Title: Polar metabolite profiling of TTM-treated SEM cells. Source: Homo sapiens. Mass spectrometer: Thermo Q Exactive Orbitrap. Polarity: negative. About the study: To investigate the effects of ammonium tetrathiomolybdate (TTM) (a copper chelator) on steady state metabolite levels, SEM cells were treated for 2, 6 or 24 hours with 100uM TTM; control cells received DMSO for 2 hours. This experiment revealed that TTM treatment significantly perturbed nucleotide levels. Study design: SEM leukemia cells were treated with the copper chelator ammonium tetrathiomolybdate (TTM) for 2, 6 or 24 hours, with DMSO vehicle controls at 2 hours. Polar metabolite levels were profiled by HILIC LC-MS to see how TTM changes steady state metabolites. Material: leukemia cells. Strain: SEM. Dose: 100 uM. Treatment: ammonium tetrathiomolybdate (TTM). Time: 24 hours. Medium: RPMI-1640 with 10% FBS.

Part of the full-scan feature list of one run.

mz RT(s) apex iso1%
198.989 272 1.9e7 -
199.982 272 1.1e7 -
257.963 272 9.1e6 -
262.988 272 4.9e6 -
261.973 273 6.5e6 -
353.974 273 5.7e6 -
350.975 274 3.1e8 14
169.991 274 2.1e8 -
153.992 274 1.2e7 -
123.998 274 1.1e7 -
151.981 274 9.2e6 -
277.975 274 8.1e6 -
138.986 275 5.1e8 -
259.984 275 4.1e8 -
197.986 275 2.0e8 -
110.991 275 7.1e7 9
260.992 275 4.0e7 19
231.989 275 3.6e7 -
200.017 275 3.0e7 -
242.981 275 2.4e7 -
257.999 275 1.2e7 -
212.983 275 7.5e6 -
175.009 275 7.3e6 -
189.991 275 7.1e6 -
123.994 275 5.9e6 -
258.003 275 5.6e6 -
214.986 275 5.2e6 -
94.996 275 4.5e6 -
207.982 275 4.0e6 -
212.017 275 4.0e6 -
306.985 276 7.9e8 13
153.996 276 5.3e8 7
260.980 276 4.1e7 -
244.973 276 1.0e7 -
278.983 276 5.7e6 -
124.986 276 4.3e6 -
184.022 276 4.3e6 -
256.973 276 4.3e6 -
226.008 277 5.4e6 -
227.004 278 2.3e7 -
394.930 278 1.1e7 -
174.001 278 5.1e6 -
205.974 278 4.2e6 -
153.989 278 4.1e6 -
138.019 280 3.4e7 -
154.984 280 1.2e7 -
309.984 280 1.2e7 -
204.978 280 1.0e7 -
301.010 280 1.0e7 -
98.743 280 7.4e6 -
134.007 280 4.6e6 -
205.986 281 2.7e7 -
171.987 281 1.2e7 -
793.939 282 6.1e7 33
139.989 282 3.0e7 -
231.982 282 2.9e7 -
87.995 282 5.3e6 -
177.979 282 5.1e6 -
394.943 283 2.9e7 -
306.966 283 7.8e6 -
257.870 283 3.9e6 -
139.985 284 4.8e6 -
155.992 286 2.8e7 -
203.994 286 1.0e7 -
198.001 286 4.3e6 -
276.987 288 4.8e7 -
87.885 288 3.2e7 -
139.989 288 2.7e7 -
87.996 288 9.6e6 -
790.940 289 8.2e8 37
87.883 289 1.9e7 -
398.956 289 8.0e6 -
201.001 289 5.9e6 -
123.986 289 4.3e6 -
394.964 290 4.0e9 16
308.980 290 7.1e7 -
257.995 290 2.3e7 -
321.984 290 1.0e7 -
162.002 290 7.2e6 -
795.938 290 6.4e6 -
185.968 291 7.3e6 -
202.986 291 4.7e6 -
394.986 292 1.7e7 -
277.995 292 9.8e6 -
228.978 292 7.7e6 -
225.996 292 5.1e6 -
394.937 293 2.7e7 -
257.999 293 8.0e6 -
397.963 294 5.8e7 -
170.995 294 1.7e7 -
153.992 294 1.3e7 -
140.981 297 2.3e7 -
353.973 297 4.3e6 -
307.003 298 4.1e6 -
197.480 299 1.0e7 -
759.971 299 8.7e6 -
272.001 303 2.7e7 15
760.967 303 5.7e6 42
319.003 303 5.1e6 -
362.992 304 8.1e7 17
275.012 304 6.7e7 12
228.012 304 5.8e7 13
269.038 304 3.4e7 17
758.968 304 2.7e7 -
305.051 304 1.4e7 -
198.014 304 8.3e6 -
245.015 304 5.6e6 -
147.030 305 9.6e6 -
181.991 305 7.3e6 -
394.999 305 6.1e6 -
138.002 305 3.8e6 -
171.077 307 5.1e6 -
94.980 311 8.0e6 -
130.087 313 4.6e6 -
335.061 313 4.2e6 -
122.991 315 3.2e7 -
89.024 316 1.4e7 -
426.936 317 6.8e7 -
394.943 317 1.2e7 -
184.961 319 1.2e7 -
458.908 321 5.2e6 -
139.989 322 7.1e6 -
89.024 323 1.4e7 -
178.992 323 4.4e6 -
427.939 324 1.1e7 -
428.931 324 8.9e6 -
338.957 324 3.7e6 -
172.025 328 5.3e6 -
122.991 330 1.6e7 -
137.104 336 4.8e6 -
139.989 340 6.2e6 -
394.943 350 1.4e7 -
98.743 353 4.4e6 -
394.930 355 5.9e6 -
98.743 359 3.7e6 -
110.991 367 7.9e6 -
394.999 370 5.0e6 -
98.743 372 4.2e6 -
87.885 373 7.7e6 -
110.991 375 7.2e6 -
812.921 384 5.0e6 -
110.991 385 5.8e6 -
128.035 387 7.8e6 -
163.024 389 7.0e6 -
75.009 395 8.8e6 -
335.043 395 3.8e6 17
173.009 397 6.5e7 7
128.035 398 2.1e7 5
163.024 398 1.2e7 5
291.052 398 5.1e6 13
287.040 398 4.0e6 -
301.056 398 3.7e6 -
111.008 400 5.4e6 -
364.990 402 1.6e8 15
173.009 402 6.9e7 7
89.024 402 5.4e7 4
263.040 402 1.8e7 10
152.035 402 1.4e7 11
193.035 402 1.1e7 6
321.000 402 5.8e6 13
258.061 402 5.4e6 12
317.051 402 5.1e6 11
275.040 402 4.8e6 14
201.040 402 4.8e6 8
177.040 402 4.4e6 9
335.061 403 5.9e7 13
119.035 403 1.5e7 4
273.999 403 9.1e6 12
207.051 403 8.2e6 8
199.024 404 1.7e7 9
89.024 405 6.1e7 4
203.036 405 4.5e6 -
257.981 406 1.2e8 13
790.940 406 3.8e7 36
138.986 406 1.7e7 -
426.937 406 1.0e7 17
229.986 406 8.7e6 -
173.026 406 5.0e6 -
394.943 406 4.5e6 -
247.026 406 4.1e6 7
159.010 407 5.4e7 -
158.014 407 1.3e7 -
217.035 407 4.4e6 -
265.056 407 3.9e6 -
75.009 408 1.0e8 3
75.009 410 1.2e8 3
293.051 410 4.8e7 11
75.009 412 1.3e8 3
159.010 412 7.6e7 5
192.051 412 3.0e7 7
99.009 412 2.2e7 4
158.014 412 1.9e7 7
331.011 412 1.1e7 14
362.053 412 5.5e6 -
245.010 412 4.5e6 8
323.025 412 4.3e6 11
307.066 418 3.7e6 12
261.061 420 4.4e6 12
191.019 421 8.5e6 7
129.019 421 5.9e6 6
323.061 422 7.3e6 12
233.030 422 4.6e6 -
171.041 422 4.5e6 7
114.056 427 9.6e6 5
173.009 428 1.8e7 -
333.018 428 8.4e6 15
231.050 428 4.9e6 -
213.040 428 3.6e6 10
105.019 429 2.8e7 -
94.980 430 6.9e6 -
106.022 433 8.3e6 -
277.037 433 6.4e6 9
105.015 438 8.0e6 -
105.019 442 1.7e9 0
106.022 442 6.3e7 1
75.009 442 2.7e7 -
119.035 442 8.4e6 -
254.005 442 3.7e6 -
105.016 444 1.2e7 -
221.035 444 7.9e6 10
253.001 445 7.7e7 -
341.018 445 5.4e7 11
130.014 445 2.5e7 7
234.991 445 2.2e7 5
257.981 445 2.0e7 16
330.979 445 7.5e6 8
165.040 448 1.0e7 6
219.031 451 5.2e8 7
218.035 451 1.3e8 -
94.980 452 7.7e6 -
188.024 452 7.2e6 -
189.021 455 2.8e7 6
192.051 455 1.8e7 8
215.019 455 5.6e6 -
130.014 456 4.4e7 5
306.063 456 7.9e6 -
135.030 457 2.7e7 -
127.003 457 1.5e7 6
170.993 457 1.2e7 -
403.060 457 5.2e6 17
190.035 458 6.1e7 -
304.047 458 8.2e6 -
381.078 458 4.0e6 13
305.068 462 5.4e6 7
88.004 463 1.4e7 -
191.039 463 4.2e6 -
257.981 464 1.2e7 15
275.021 464 5.3e6 8
154.014 464 4.3e6 -
249.042 465 1.5e8 8
248.045 465 3.7e7 11
131.035 465 5.6e6 -
305.031 465 4.0e6 13
163.024 466 4.2e7 -
88.004 466 1.5e7 3
283.012 466 8.1e6 6
336.074 466 6.7e6 15
94.980 467 9.6e6 -
366.085 467 4.7e6 -
103.003 468 2.1e7 -
222.061 470 2.4e7 8
229.958 470 5.5e6 8
201.040 471 1.3e7 9
402.991 471 8.0e6 15
394.079 471 4.2e6 15
105.019 472 2.5e8 -
165.040 472 1.7e7 -
291.071 472 4.6e6 -
277.037 473 6.6e7 9
276.040 473 1.6e7 -
311.007 473 3.7e6 -
335.042 474 1.3e8 -
334.046 474 3.2e7 -
373.069 474 5.8e6 12
365.083 475 1.6e7 -
349.038 477 4.9e6 12
219.050 477 4.4e6 -
201.051 478 9.0e7 9
336.046 478 1.4e7 29
369.013 478 6.2e6 17
163.024 479 6.7e8 7
307.047 479 2.0e8 10
337.058 479 8.8e7 11
306.051 479 5.2e7 -
166.043 479 3.2e7 -
336.061 479 2.3e7 -
257.981 479 7.2e6 -
371.028 479 3.7e6 -
327.056 480 2.4e7 14
263.057 480 5.3e6 -
103.003 481 1.7e8 -
339.073 481 3.2e7 11
329.072 481 2.0e7 13
341.018 481 1.5e7 15
338.077 481 8.2e6 -
117.019 481 7.6e6 -
163.031 481 4.8e6 -
101.024 481 4.3e6 -
309.063 482 1.7e8 11
323.007 482 6.6e6 -
165.034 482 5.6e6 -
367.099 482 3.9e6 -
308.066 483 4.1e7 -
343.033 483 1.0e7 -
135.021 483 7.7e6 -
325.023 483 5.9e6 -
165.040 485 1.1e9 5
299.061 485 1.5e7 15
104.007 485 6.8e6 -
245.042 485 5.2e6 -
135.030 486 4.2e9 5
75.009 486 2.9e7 3
117.019 486 1.6e7 -
89.024 486 1.4e7 -
147.030 486 9.4e6 -
331.087 486 6.9e6 -
391.000 486 4.2e6 -
279.052 487 8.4e8 9
278.056 487 2.1e8 -
313.023 487 5.7e7 11
271.066 487 4.2e7 9
295.012 487 2.2e7 8
431.049 487 1.6e7 17
459.044 487 8.7e6 16
301.077 487 4.7e6 -
135.034 488 2.2e7 -
135.037 488 1.0e7 -
134.987 488 4.6e6 -
395.968 491 2.7e7 -
257.981 491 1.5e7 -
396.960 491 1.4e7 16
291.083 491 4.1e6 -
96.970 494 1.7e7 -
129.019 496 5.2e7 -
199.805 496 4.6e6 -
160.842 496 4.6e6 -
383.046 499 3.0e7 13
355.051 499 8.4e6 14
321.082 499 7.6e6 12
357.067 499 4.8e6 -
235.045 499 3.9e6 -
191.019 501 8.4e7 6
129.019 501 8.2e7 6
98.967 501 8.4e6 -
85.029 501 4.2e6 -
96.970 502 2.3e7 -
335.042 503 8.4e7 11
105.019 503 4.6e7 -
197.807 503 2.0e7 -
334.046 503 2.0e7 -
195.810 503 1.7e7 -
306.985 503 1.6e7 12
199.804 503 1.1e7 -
162.839 503 1.0e7 -
160.842 503 1.0e7 -
363.037 503 1.0e7 -
295.012 503 7.8e6 -
391.032 503 6.2e6 14
182.045 503 4.8e6 -
426.936 503 4.5e6 -
586.991 503 4.0e6 -
319.066 504 5.2e6 -
103.003 505 2.5e7 -
231.050 509 1.4e7 -
305.051 513 6.6e6 -
309.063 516 1.6e8 10
308.066 516 3.8e7 -
365.053 517 1.5e7 15
338.061 517 3.9e6 -
364.056 518 3.6e6 -
329.072 519 4.3e6 13
165.040 520 1.3e9 6
338.077 521 1.1e8 -
371.019 521 5.0e7 13
331.087 521 2.3e7 9
373.044 521 6.6e6 17
339.073 522 4.2e8 11
196.025 522 2.6e7 9
309.915 522 1.1e7 -
193.035 522 1.1e7 9
165.033 522 1.1e7 -
166.998 522 4.9e6 13
353.070 522 4.0e6 13
105.019 524 1.4e7 -
279.052 526 5.8e7 8
278.056 526 1.3e7 -
313.023 526 1.1e7 -
237.061 526 9.5e6 -
343.033 526 7.9e6 9
105.019 528 1.4e7 -
96.970 528 4.6e6 -
337.058 529 4.2e7 -
331.071 529 2.5e7 12
153.996 529 2.3e7 5
306.985 529 2.2e7 12
257.981 529 1.6e7 -
336.062 529 9.9e6 -
335.042 529 9.8e6 -
355.033 529 6.9e6 -
306.051 529 5.9e6 -
